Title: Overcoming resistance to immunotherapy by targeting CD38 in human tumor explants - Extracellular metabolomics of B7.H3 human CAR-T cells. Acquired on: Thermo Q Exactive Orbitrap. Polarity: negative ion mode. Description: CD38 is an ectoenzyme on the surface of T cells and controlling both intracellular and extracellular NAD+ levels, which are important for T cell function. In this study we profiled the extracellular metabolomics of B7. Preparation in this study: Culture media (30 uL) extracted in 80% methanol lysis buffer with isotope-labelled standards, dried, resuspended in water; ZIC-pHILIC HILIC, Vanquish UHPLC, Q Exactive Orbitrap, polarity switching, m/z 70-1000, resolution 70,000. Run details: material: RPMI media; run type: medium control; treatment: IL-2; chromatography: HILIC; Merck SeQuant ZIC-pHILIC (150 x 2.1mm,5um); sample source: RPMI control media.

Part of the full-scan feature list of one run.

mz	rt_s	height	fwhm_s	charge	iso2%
242.079	536	2.0e6	14	-	-
88.004	536	1.9e6	25	-	-
72.943	536	1.7e6	7	-	-
857.352	536	8.5e5	16	2	-
241.029	536	8.5e5	21	-	-
294.069	536	8.4e5	8	-	-
371.083	536	6.9e5	6	-	-
220.037	536	6.7e5	16	-	-
201.017	536	4.8e5	7	-	-
369.109	537	2.3e6	11	-	-
403.081	537	2.0e6	8	-	-
439.148	537	1.9e6	10	-	-
305.051	537	1.9e6	15	-	-
228.993	537	1.5e6	13	-	-
168.024	537	1.1e6	9	-	-
194.049	537	9.7e5	9	-	-
318.010	537	8.1e5	7	-	-
208.985	537	6.2e5	10	-	-
534.552	537	6.1e5	11	-	-
320.061	537	5.9e5	15	-	-
343.088	537	5.8e5	7	-	-
84.951	537	5.1e5	11	-	-
276.072	537	4.6e5	15	-	-
199.019	538	1.7e6	22	-	-
215.115	538	1.4e6	23	-	-
82.954	538	1.4e6	9	-	-
391.087	538	1.2e6	14	-	-
214.049	538	1.1e6	21	-	-
316.026	538	1.1e6	10	-	-
246.057	538	7.3e5	32	-	-
213.017	538	6.6e5	17	-	-
164.836	538	4.3e5	14	-	-
159.066	538	4.2e5	13	-	-
108.902	538	4.2e5	11	-	-
387.059	539	1.1e6	8	-	-
162.077	539	9.4e5	15	-	-
164.983	539	9.1e5	9	-	-
165.064	539	8.6e5	5	-	-
179.019	539	8.5e5	16	-	-
160.061	539	6.9e5	22	-	-
269.013	540	2.0e6	14	-	-
165.030	540	1.5e6	10	-	-
364.056	540	1.5e6	7	-	-
155.011	540	1.4e6	14	-	-
165.051	540	9.9e5	10	-	-
532.155	541	1.6e6	13	-	-
331.088	541	1.6e6	7	-	-
336.062	541	1.4e6	7	-	-
309.063	541	1.3e6	10	-	-
298.114	541	1.0e6	8	-	-
155.035	541	6.1e5	17	-	-
373.044	541	5.8e5	7	-	-
311.061	541	5.2e5	8	-	-
157.008	541	5.2e5	11	-	-
345.103	542	1.8e6	9	-	-
335.042	542	1.1e6	8	-	-
479.084	542	9.7e5	6	-	-
368.088	542	9.5e5	6	-	-
526.125	542	9.0e5	5	-	-
168.048	542	4.8e5	7	-	-
197.807	544	2.2e6	14	-	-
527.122	544	2.2e6	8	-	-
268.103	544	1.7e6	7	-	-
222.998	544	1.6e6	9	-	-
112.051	544	1.6e6	11	-	-
84.009	544	1.6e6	26	-	-
164.071	544	1.3e6	13	-	-
92.047	544	1.0e6	9	-	-
91.028	544	7.7e5	15	-	-
109.040	544	7.4e5	9	-	-
194.045	544	5.9e5	9	-	-
310.124	544	5.1e5	10	-	-
195.810	545	1.2e6	10	-	-
225.061	545	1.1e6	11	-	-
172.061	545	1.1e6	15	-	-
199.804	545	1.0e6	14	-	-
187.022	545	8.6e5	5	-	-
334.125	545	5.9e5	7	-	-
293.051	546	1.1e6	44	-	-
116.071	546	1.1e6	42	-	-
111.008	546	1.1e6	21	-	-
299.097	546	6.8e5	11	-	-
112.040	546	6.8e5	19	-	-
287.057	546	6.3e5	14	-	-
449.109	546	5.1e5	16	-	-
122.061	546	4.9e5	8	-	-
249.061	546	3.5e5	13	-	-
73.029	547	1.9e6	15	-	-
540.141	547	1.5e6	18	-	-
449.077	547	1.1e6	15	-	-
425.062	547	1.1e6	17	-	-
351.092	547	4.0e5	8	-	-
208.934	547	3.5e5	15	-	-
81.034	547	3.0e5	16	-	-
324.065	547	3.0e5	9	-	-
381.101	547	2.6e5	8	-	-
293.009	548	1.9e6	13	-	-
97.029	548	1.9e6	17	-	-
148.991	548	1.6e6	11	-	-
264.072	548	1.4e6	13	-	-
72.993	548	1.4e6	14	-	-
141.019	548	1.3e6	17	-	-
249.024	548	1.2e6	17	-	-
159.029	548	1.1e6	14	-	-
151.984	548	1.1e6	13	-	-
317.024	548	1.0e6	11	-	-
181.071	548	1.0e6	17	-	-
110.024	548	7.9e5	21	-	-
205.035	548	7.5e5	14	-	-
221.012	548	6.8e5	11	-	-
341.108	548	6.6e5	9	-	-
239.022	548	6.3e5	10	-	-
457.063	548	5.1e5	16	-	-
107.035	548	4.7e5	13	-	-
291.071	548	3.7e5	7	-	-
88.012	548	3.3e5	11	-	-
216.050	548	2.7e5	14	-	-
120.996	548	2.5e5	7	-	-
330.051	549	2.2e6	13	-	-
118.980	549	1.6e6	15	-	-
205.052	549	1.6e6	18	-	-
492.103	549	9.4e5	14	-	-
153.017	549	7.4e5	17	-	-
278.981	549	5.9e5	16	-	-
223.045	549	4.6e5	15	-	-
427.060	549	3.9e5	7	-	-
184.061	549	3.4e5	7	-	-
335.061	550	1.5e6	13	-	-
96.977	550	1.1e6	29	-	-
177.040	550	8.2e5	16	-	-
381.084	550	8.1e5	19	-	-
455.084	550	7.9e5	8	-	-
88.004	550	6.9e5	30	-	-
176.038	550	6.9e5	15	-	-
318.010	550	4.6e5	7	-	-
207.050	550	4.2e5	11	-	-
394.079	550	4.2e5	18	-	-
407.082	550	4.2e5	9	-	-
185.045	550	4.0e5	8	-	-
269.047	550	3.9e5	10	-	-
351.057	550	3.6e5	7	-	-
463.091	550	3.0e5	6	-	-
395.099	552	1.2e6	9	-	-
321.080	552	1.1e6	17	-	-
445.082	552	9.7e5	14	-	-
141.018	552	8.3e5	44	-	-
127.040	552	6.8e5	25	-	-
385.115	552	6.3e5	14	-	-
193.035	552	6.3e5	18	-	-
351.110	552	5.2e5	9	-	-
89.021	552	4.5e5	7	-	-
425.075	552	4.2e5	8	-	-
283.029	553	2.6e6	27	-	-
546.171	553	1.7e6	9	-	-
155.993	553	7.3e5	8	-	-
391.068	553	4.3e5	13	-	-
423.094	553	3.5e5	15	-	-
157.050	553	2.9e5	30	-	-
229.035	553	2.5e5	14	-	-
132.868	553	2.5e5	9	-	-
554.158	554	2.3e6	9	-	-
245.029	554	1.9e6	21	-	-
190.035	554	1.2e6	17	-	-
205.017	554	1.1e6	9	-	-
115.040	554	1.1e6	33	-	-
535.155	554	1.1e6	9	1	-
361.006	554	9.4e5	13	-	-
227.064	554	9.0e5	8	-	-
453.105	554	7.8e5	14	-	-
435.077	554	7.3e5	16	-	-
204.056	554	4.8e5	15	-	-
397.079	554	4.4e5	11	-	-
307.084	554	4.2e5	10	-	-
137.024	554	3.8e5	25	-	-
206.030	554	3.2e5	6	-	-
559.132	554	3.0e5	6	-	-
501.125	554	3.0e5	7	-	-
368.072	554	3.0e5	9	-	-
197.045	554	2.7e5	8	-	-
170.045	554	2.4e5	23	-	-
285.025	554	2.4e5	9	-	-
300.120	555	1.0e6	13	-	-
175.061	555	9.6e5	9	-	-
227.103	555	9.0e5	14	-	-
282.033	555	7.4e5	13	-	-
395.083	555	7.2e5	14	-	-
371.083	555	7.0e5	17	-	-
433.079	555	6.9e5	7	-	-
176.071	555	6.6e5	38	-	-
371.071	555	5.9e5	11	-	-
539.121	555	5.8e5	8	-	-
145.050	555	5.6e5	14	-	-
335.094	555	4.1e5	13	-	-
356.149	555	3.6e5	10	-	-
365.135	555	3.5e5	11	-	-
349.094	555	3.1e5	16	-	-
116.928	555	2.9e5	15	-	-
178.051	555	2.7e5	6	-	-
406.079	555	2.6e5	5	-	-
347.107	555	2.4e5	6	-	-
